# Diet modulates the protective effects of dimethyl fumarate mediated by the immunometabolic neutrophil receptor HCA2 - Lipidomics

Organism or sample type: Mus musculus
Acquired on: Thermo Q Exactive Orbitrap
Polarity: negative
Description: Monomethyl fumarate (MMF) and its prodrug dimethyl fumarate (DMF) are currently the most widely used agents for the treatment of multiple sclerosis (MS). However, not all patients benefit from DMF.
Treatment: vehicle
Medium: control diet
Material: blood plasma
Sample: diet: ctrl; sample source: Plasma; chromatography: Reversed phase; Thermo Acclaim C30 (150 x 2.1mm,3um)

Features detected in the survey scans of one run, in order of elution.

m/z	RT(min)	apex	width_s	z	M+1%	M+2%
1113.5643	15.17	9.0e4	19	-	-	-
1029.6041	15.17	8.4e4	13	-	-	-
1097.5918	15.17	7.1e4	14	-	-	-
1700.3086	15.17	7.1e4	14	-	-	-
997.6189	15.17	6.4e4	27	-	-	-
1165.5787	15.17	4.9e4	16	-	-	-
1102.8524	15.23	4.4e5	10	1	89	-
680.5769	15.23	3.3e5	12	1	39	-
1307.5729	15.23	3.2e5	22	1	66	27
912.6329	15.23	3.0e5	18	-	-	-
883.6927	15.23	3.0e5	18	1	69	17
1052.5438	15.23	2.2e5	11	1	58	29
874.5958	15.23	2.2e5	13	1	41	-
1641.3351	15.23	2.1e5	8	1	110	-
734.6319	15.23	1.9e5	8	-	-	-
938.7838	15.23	1.9e5	8	-	-	-
784.6228	15.23	1.7e5	18	1	31	-
1777.3074	15.23	1.6e5	8	-	-	-
1120.5296	15.23	1.4e5	11	-	-	-
1710.3246	15.23	1.4e5	10	-	-	-
1443.5485	15.23	1.3e5	22	1	60	-
804.5776	15.23	1.1e5	13	-	-	-
1188.5173	15.23	1.1e5	11	-	-	-
1321.5893	15.23	1.0e5	19	1	76	-
1256.5728	15.23	9.9e4	21	1	63	-
1161.5707	15.23	9.8e4	24	1	65	51
734.4991	15.23	9.5e4	77	-	-	-
1229.5557	15.23	9.2e4	21	-	-	-
855.5946	15.23	7.8e4	19	-	-	-
951.6823	15.23	6.8e4	12	-	-	-
1512.5395	15.23	5.7e4	13	-	-	-
990.6502	15.27	4.5e5	12	1	59	18
707.5964	15.27	2.6e5	12	-	-	-
936.6740	15.27	2.5e5	13	1	58	20
868.6900	15.27	2.4e5	12	-	-	-
896.6810	15.27	1.2e5	12	1	67	-
980.6222	15.27	1.2e5	19	-	-	-
1058.6389	15.27	1.1e5	9	1	82	-
1048.6085	15.27	1.0e5	16	-	-	-
972.5716	15.27	9.6e4	10	-	-	-
1389.5781	15.27	8.0e4	16	1	77	-
1297.5452	15.27	7.5e4	16	-	-	-
1064.6015	15.27	7.3e4	22	-	-	-
1010.5711	15.27	7.1e4	12	-	-	-
1126.6265	15.27	6.6e4	9	-	-	-
1365.5325	15.27	6.5e4	16	-	-	-
772.5885	15.30	1.9e5	22	1	48	-
1239.8340	15.30	1.7e5	10	-	-	-
888.6155	15.30	1.7e5	12	-	-	-
1193.8271	15.30	9.9e4	10	1	53	-
1116.5971	15.30	7.6e4	13	-	-	-
1004.6638	15.30	7.5e4	9	-	-	-
852.6131	15.30	7.1e4	9	-	-	-
1392.5505	15.30	5.7e4	34	-	-	-
654.6063	15.30	5.0e4	10	-	-	-
954.5986	15.30	3.4e4	12	-	-	-
691.5690	15.34	1.2e5	7	-	-	-
743.6098	15.34	6.5e4	10	-	-	-
1241.8386	15.34	5.1e4	10	-	-	-
802.4866	15.34	3.5e4	34	-	-	-
776.5629	15.37	1.9e5	10	1	49	-
994.7299	15.37	1.6e5	12	1	66	-
1062.7174	15.37	5.4e4	10	-	-	-
750.5830	15.37	5.2e4	7	-	-	-
794.6090	15.39	1.5e5	11	1	56	-
824.6652	15.39	6.0e4	13	-	-	-
792.5925	15.39	4.0e4	8	-	-	-
892.4570	15.39	3.3e4	33	-	-	-
892.5691	15.44	4.1e5	14	1	57	13
960.5566	15.44	3.4e5	14	1	53	17
1028.5446	15.44	2.3e5	14	1	66	21
1096.5316	15.44	2.0e5	12	1	49	-
1164.5187	15.44	1.6e5	12	1	43	-
1484.9208	15.44	1.5e5	14	1	84	28
1032.6222	15.44	1.2e5	11	-	-	-
1232.5035	15.44	9.6e4	12	1	54	-
1100.6099	15.44	7.7e4	11	-	-	-
944.5596	15.44	7.5e4	11	-	-	-
1300.4887	15.44	7.2e4	9	-	-	-
814.5543	15.44	5.4e4	12	-	-	-
1368.4813	15.44	4.0e4	9	-	-	-
826.6789	15.44	3.4e4	16	-	-	-
872.6877	15.47	5.8e5	11	1	52	-
964.6342	15.47	3.6e5	12	1	57	-
664.5911	15.47	3.5e5	12	1	40	-
618.5849	15.47	2.6e5	11	1	39	-
750.5469	15.47	2.3e5	12	1	51	-
1076.8371	15.47	2.2e5	11	1	67	28
804.5956	15.47	2.1e5	12	1	67	-
968.7142	15.47	2.0e5	12	-	-	-
842.6751	15.47	1.9e5	12	-	-	-
765.6058	15.47	1.4e5	11	-	-	-
978.6458	15.47	9.4e4	12	1	51	-
654.5615	15.47	9.2e4	11	-	-	-
498.7854	15.47	7.7e4	23	-	-	-
620.5998	15.47	7.4e4	12	1	42	-
512.8006	15.47	7.1e4	23	-	-	-
912.5983	15.47	6.7e4	10	-	-	-
814.6368	15.47	6.2e4	17	-	-	-
943.6457	15.47	6.0e4	16	-	-	-
1046.6334	15.47	4.6e4	12	1	63	-
500.7852	15.47	4.4e4	16	-	-	-
1114.6210	15.47	3.3e4	12	-	-	-
814.6799	15.53	6.5e5	10	1	52	15
866.6302	15.53	5.0e5	12	1	48	-
910.6579	15.53	4.0e5	16	1	59	-
912.6729	15.53	2.4e5	22	-	-	-
1537.5524	15.53	1.1e5	22	1	54	-
1187.5850	15.53	9.1e4	15	-	-	-
852.6533	15.53	8.2e4	10	-	-	-
934.6173	15.53	8.1e4	13	1	76	-
1146.6137	15.53	7.0e4	18	-	-	-
851.6605	15.53	6.9e4	11	-	-	-
1255.5717	15.53	6.6e4	19	-	-	-
1071.5965	15.53	5.4e4	13	1	68	-
877.6759	15.53	5.3e4	10	-	-	-
1874.3142	15.53	5.2e4	11	1	72	-
2012.2919	15.53	5.1e4	15	-	-	-
1214.6018	15.53	4.6e4	25	-	-	-
1070.5923	15.53	4.5e4	15	-	-	-
311.2022	15.53	3.7e4	38	-	-	-
665.5055	15.53	3.7e4	35	-	-	-
1809.3397	15.53	3.7e4	11	-	-	-
1275.5588	15.53	3.6e4	13	-	-	-
833.6123	15.53	3.6e4	22	-	-	-
986.6306	15.53	3.5e4	15	-	-	-
526.8169	15.53	3.5e4	33	-	-	-
994.6563	15.57	6.6e5	15	1	62	29
798.6589	15.57	5.7e5	17	1	64	30
1130.6312	15.57	3.5e5	17	1	67	-
1265.6017	15.57	3.5e5	17	1	52	38
1063.6521	15.57	3.1e5	17	1	49	14
1333.5893	15.57	2.5e5	17	1	70	48
1199.6269	15.57	1.9e5	19	1	44	-
1401.5772	15.57	1.8e5	19	1	68	49
1469.5653	15.57	1.4e5	17	1	65	-
1161.7383	15.57	7.7e4	17	1	69	-
1003.6085	15.57	6.8e4	13	-	-	-
1605.5424	15.57	6.8e4	19	1	75	-
1323.5606	15.57	6.1e4	19	-	-	-
1002.6061	15.57	6.0e4	11	-	-	-
1671.3563	15.57	5.7e4	11	-	-	-
1738.3435	15.57	5.0e4	10	1	83	103
1055.6237	15.57	4.2e4	11	-	-	-
1207.5716	15.57	3.9e4	10	-	-	-
742.5779	15.57	3.5e4	15	-	-	-
814.6005	15.60	1.3e5	19	1	54	-
658.3957	15.60	7.3e4	27	-	-	-
648.3670	15.60	6.3e4	19	-	-	-
666.6056	15.60	5.3e4	5	-	-	-
1282.5882	15.60	5.2e4	21	-	-	-
1350.5738	15.60	5.1e4	19	-	-	-
352.8542	15.60	5.0e4	38	-	-	-
1139.5834	15.60	4.8e4	15	-	-	-
1191.5968	15.60	3.6e4	9	-	-	-
1459.5355	15.60	3.3e4	19	-	-	-
890.6306	15.63	1.9e5	23	-	-	-
944.6762	15.63	8.2e4	14	1	68	-
1391.5493	15.63	5.1e4	15	-	-	-
938.6502	15.63	4.9e4	13	-	-	-
1393.5562	15.63	4.8e4	57	-	-	-
527.5129	15.63	4.7e4	9	-	-	-
1597.5177	15.63	4.5e4	14	-	-	-
1527.5216	15.63	4.4e4	17	-	-	-
1325.5644	15.63	4.2e4	32	-	-	-
1673.5305	15.63	3.7e4	17	-	-	-
1080.6432	15.63	3.6e4	9	-	-	-
1675.5371	15.63	3.2e4	15	-	-	-
895.6643	15.66	5.1e4	26	-	-	-
957.7429	15.66	4.6e4	24	-	-	-
537.9015	15.66	3.7e4	35	-	-	-
898.5826	15.66	3.7e4	39	-	-	-
827.5671	15.66	3.7e4	35	-	-	-
843.6659	15.66	3.4e4	18	-	-	-
633.1144	15.66	3.4e4	21	-	-	-
429.1516	15.66	3.4e4	38	-	-	-
1564.9114	15.69	1.3e5	15	1	82	48
792.5938	15.69	1.3e5	9	1	36	-
832.6218	15.69	1.2e5	16	-	-	-
640.5914	15.69	8.8e4	12	1	40	-
1383.8747	15.69	8.3e4	9	1	65	-
1632.8939	15.69	6.8e4	9	1	77	-
676.3984	15.69	6.4e4	35	-	-	-
594.5859	15.69	4.4e4	12	-	-	-
1451.8628	15.69	3.3e4	7	-	-	-
864.6149	15.72	1.9e5	12	1	58	-
1483.5816	15.72	6.0e4	32	1	73	-
510.8821	15.72	4.8e4	35	-	-	-
718.5775	15.72	4.3e4	8	-	-	-
605.8895	15.72	3.7e4	24	-	-	-
1700.8904	15.72	3.5e4	7	-	-	-
700.6045	15.75	4.1e5	12	-	-	-
637.5913	15.75	1.7e5	10	-	-	-
1211.6332	15.75	1.3e5	30	1	71	-
1279.6194	15.75	1.1e5	30	1	64	-
1347.6070	15.75	9.4e4	30	1	69	-
1415.5948	15.75	8.2e4	30	1	61	40
754.6601	15.75	8.1e4	10	1	49	-
646.8577	15.75	6.4e4	38	-	-	-
578.8711	15.75	6.2e4	38	-	-	-
1039.7253	15.75	5.7e4	10	-	-	-
703.6068	15.75	5.1e4	14	-	-	-
1551.5692	15.75	4.9e4	24	1	73	-
591.5860	15.75	4.9e4	9	-	-	-
778.6206	15.75	4.4e4	12	-	-	-
1209.8235	15.75	4.2e4	9	-	-	-
928.8383	15.75	4.0e4	33	-	-	-
466.9390	15.75	4.0e4	38	-	-	-
1269.5856	15.75	3.8e4	10	-	-	-
958.8108	15.75	3.8e4	15	-	-	-
932.6032	15.75	3.6e4	10	-	-	-
833.6786	15.78	6.8e5	17	1	51	15
886.6574	15.78	5.0e5	18	1	55	16
939.6828	15.78	4.8e5	16	1	56	20
1007.6703	15.78	2.7e5	17	1	58	18
811.6711	15.78	2.5e5	17	-	-	-
727.6237	15.78	2.2e5	12	1	51	-
1075.6579	15.78	2.1e5	18	1	60	23
752.5633	15.78	1.5e5	10	1	51	-
901.6653	15.78	1.4e5	17	1	47	-
726.5475	15.78	1.2e5	10	-	-	-
1036.7565	15.78	1.0e5	10	1	62	-
820.6267	15.78	9.8e4	14	-	-	-
954.6462	15.78	9.3e4	14	1	60	-
970.7304	15.78	8.9e4	10	1	68	-
969.6529	15.78	7.7e4	14	-	-	-
1037.6409	15.78	5.8e4	17	1	47	-
1022.6335	15.78	5.6e4	13	1	50	-
944.7180	15.78	5.4e4	10	-	-	-
885.7128	15.78	5.2e4	14	-	-	-
654.5824	15.78	5.0e4	10	-	-	-
1105.6246	15.78	4.5e4	10	1	53	-
782.6103	15.83	6.4e5	13	1	47	12
854.6765	15.83	4.2e5	13	1	55	-
678.6073	15.83	3.9e5	10	1	46	16
632.6011	15.83	2.3e5	10	1	42	-
808.6707	15.83	2.1e5	13	1	42	-
1143.6449	15.83	1.5e5	32	1	71	-
850.5983	15.83	1.3e5	13	1	48	-
695.5974	15.83	1.2e5	10	1	43	-
744.5944	15.83	1.2e5	18	1	42	-
668.5783	15.83	9.7e4	10	-	-	-
773.6558	15.83	9.6e4	17	1	45	-
918.5887	15.83	6.6e4	8	-	-	-
986.5750	15.83	5.1e4	8	-	-	-
922.6591	15.83	5.0e4	8	-	-	-
1054.5620	15.83	4.4e4	8	-	-	-
1104.7422	15.83	4.1e4	8	-	-	-
990.7505	15.83	4.0e4	8	-	-	-
670.5777	15.83	3.9e4	9	-	-	-
778.5775	15.83	3.8e4	16	-	-	-
953.6983	15.83	3.4e4	13	-	-	-
1173.6134	15.83	3.3e4	13	-	-	-
1122.5497	15.83	3.2e4	8	-	-	-
812.6672	15.86	3.4e5	13	1	53	-
856.6266	15.86	2.7e5	11	1	58	15
692.6222	15.86	1.0e5	18	1	47	-
892.6460	15.86	1.0e5	15	1	60	-
791.6020	15.86	6.7e4	25	-	-	-
860.8506	15.86	5.4e4	38	-	-	-
646.6174	15.86	5.0e4	10	-	-	-
874.8666	15.86	3.7e4	38	-	-	-
1090.6210	15.86	3.7e4	13	1	72	-
782.8350	15.86	3.5e4	31	-	-	-
816.6152	15.89	4.8e5	16	1	50	-
701.6077	15.89	3.5e5	11	1	43	-
918.6635	15.89	9.8e4	21	1	61	-
884.6016	15.89	9.7e4	14	1	45	-
924.6140	15.89	6.8e4	11	1	57	-
806.8780	15.89	5.7e4	21	-	-	-
714.8456	15.89	5.5e4	35	-	-	-
952.5907	15.89	4.9e4	8	-	-	-
674.5877	15.93	4.2e5	11	1	50	34
874.5982	15.93	1.5e5	13	1	61	24
848.6426	15.93	1.2e5	21	-	-	-
752.6035	15.93	7.3e4	9	-	-	-
1010.5731	15.93	6.7e4	8	-	-	-
942.5836	15.93	6.2e4	11	-	-	-
877.7028	15.97	5.5e5	14	1	55	14
728.6438	15.97	1.9e5	10	-	-	-
946.6922	15.97	1.8e5	14	1	39	-
945.6878	15.97	1.2e5	14	-	-	-
1471.5813	15.97	1.2e5	24	1	64	-
932.7948	15.97	1.1e5	10	1	84	-
790.6003	15.97	1.1e5	23	-	-	-
1515.5215	15.97	6.6e4	22	1	68	-
1013.6782	15.97	6.3e4	13	1	71	-
1247.5821	15.97	5.7e4	18	-	-	-
1461.5508	15.97	5.0e4	18	-	-	-
642.5613	15.97	5.0e4	12	-	-	-
1584.5130	15.97	4.7e4	18	-	-	-
1542.5393	15.97	4.6e4	22	-	-	-
1646.3527	16.01	5.8e5	12	1	113	61
1782.3256	16.01	4.5e5	12	1	114	65
1850.3118	16.01	4.4e5	12	1	105	57
652.5893	16.01	4.2e5	12	1	45	-
1918.2986	16.01	3.6e5	12	1	99	77
1063.6542	16.01	2.9e5	18	1	56	-
958.6847	16.01	2.7e5	12	1	50	-
606.5835	16.01	2.5e5	12	1	36	-
862.6670	16.01	2.4e5	14	1	63	-
1066.6270	16.01	1.9e5	18	1	47	-
998.6418	16.01	1.7e5	18	1	50	-
794.6069	16.01	1.7e5	12	1	64	-
991.6086	16.01	1.7e5	12	1	54	27
889.7048	16.01	1.7e5	14	-	-	-
1134.6156	16.01	1.6e5	19	1	50	-
1127.5840	16.01	1.6e5	12	1	60	-
830.6721	16.01	1.5e5	12	-	-	-
1311.5589	16.01	1.4e5	20	1	65	47
1059.5941	16.01	1.2e5	12	1	62	-
880.6663	16.01	1.2e5	12	1	48	77
1026.6735	16.01	9.9e4	12	-	-	-
784.6687	16.01	9.6e4	10	-	-	-
1195.5666	16.01	9.6e4	12	1	51	-
1841.2858	16.01	9.0e4	10	-	-	-
804.5783	16.01	9.0e4	80	-	-	-
957.6886	16.01	8.6e4	14	-	-	-
2258.2293	16.01	8.5e4	14	1	129	-
1161.6503	16.01	8.3e4	15	1	83	-
840.6142	16.01	8.1e4	18	-	-	-
1932.3191	16.01	7.7e4	10	1	66	-
1111.6062	16.01	7.7e4	15	-	-	-
1229.6390	16.01	7.5e4	23	1	83	-
696.6152	16.01	7.2e4	12	-	-	-
2068.2841	16.01	7.1e4	12	1	110	67
2003.2746	16.01	7.1e4	10	1	77	-
1864.3242	16.01	6.9e4	10	1	100	-
853.6419	16.01	6.8e4	14	-	-	-
1909.2711	16.01	6.3e4	10	1	86	-
786.6001	16.01	6.2e4	14	-	-	-
1978.2581	16.01	6.1e4	12	-	-	-
1976.2537	16.01	5.4e4	10	-	-	-
669.5801	16.01	5.3e4	23	-	-	-
1365.6132	16.01	5.0e4	19	-	-	-
1213.6448	16.01	4.3e4	39	-	-	-
1383.5553	16.01	4.3e4	16	-	-	-
714.4580	16.01	3.8e4	26	-	-	-
1451.5457	16.01	3.4e4	16	-	-	-
850.5621	16.01	3.3e4	79	-	-	-
1399.5339	16.01	3.2e4	15	1	115	-
1321.5886	16.05	5.9e5	20	1	58	24
1714.3385	16.05	5.0e5	12	1	108	62
835.6485	16.05	4.1e5	14	1	56	39
927.6808	16.05	3.9e5	14	1	49	19
1039.6113	16.05	3.2e5	18	1	58	44
868.6892	16.05	2.9e5	10	1	48	-
971.6232	16.05	2.9e5	18	1	57	50
1457.5639	16.05	2.9e5	22	1	67	27
1986.2848	16.05	2.8e5	12	1	115	76
903.6365	16.05	2.8e5	15	1	62	41
866.6299	16.05	2.7e5	13	1	50	-
995.6662	16.05	2.6e5	18	1	56	19
2054.2710	16.05	2.5e5	14	1	114	63
1131.6416	16.05	2.4e5	18	1	66	21
1199.6309	16.05	2.4e5	19	1	56	-
1107.5992	16.05	2.3e5	18	1	61	47
1267.6175	16.05	2.1e5	19	1	67	-
1175.5852	16.05	1.8e5	19	1	61	51
2122.2625	16.05	1.8e5	14	1	122	63
1243.5731	16.05	1.7e5	19	1	55	47
1403.5921	16.05	1.6e5	20	1	63	-
1202.6014	16.05	1.5e5	15	1	67	-
2190.2464	16.05	1.5e5	14	1	104	62
930.6541	16.05	1.4e5	18	1	57	-
728.5598	16.05	1.1e5	9	-	-	-
2204.2509	16.05	1.0e5	7	-	-	-
1270.5881	16.05	9.9e4	20	1	69	-
1379.5473	16.05	9.6e4	22	1	77	57
1025.6770	16.05	9.0e4	15	-	-	-
822.6869	16.05	8.8e4	10	-	-	-
1043.6227	16.05	8.1e4	14	-	-	-
1093.6645	16.05	8.0e4	18	1	88	-
975.6368	16.05	7.7e4	15	-	-	-
1315.5700	16.05	7.6e4	15	-	-	-
1179.5960	16.05	6.9e4	17	1	73	-
845.5688	16.05	6.8e4	12	-	-	-
1263.5556	16.05	6.7e4	15	1	87	-
2045.2406	16.05	6.6e4	13	1	72	-
1297.6249	16.05	6.2e4	21	1	72	-
1093.8537	16.05	5.9e4	12	-	-	-
2113.2275	16.05	5.7e4	10	-	-	-
1352.5904	16.05	5.4e4	15	-	-	-
2136.2632	16.05	5.4e4	12	1	156	-
2326.2153	16.05	5.4e4	12	1	107	-
1773.3009	16.05	5.2e4	10	-	-	-
1065.6145	16.05	5.0e4	19	-	-	-
997.6283	16.05	4.9e4	25	-	-	-
936.6753	16.05	4.9e4	10	-	-	-
802.6345	16.05	4.9e4	34	-	-	-
1325.5784	16.05	4.6e4	22	-	-	-
1257.5892	16.05	4.4e4	19	-	-	-
2180.2160	16.05	4.3e4	12	1	117	-
1281.6371	16.05	4.2e4	21	-	-	-
481.4633	16.05	4.2e4	26	-	-	-
1349.6187	16.05	3.8e4	41	-	-	-
394.8912	16.05	3.8e4	59	-	-	-
830.6097	16.10	5.3e5	10	1	52	-
1389.5758	16.10	4.3e5	20	1	67	29
1525.5508	16.10	2.1e5	22	1	61	24
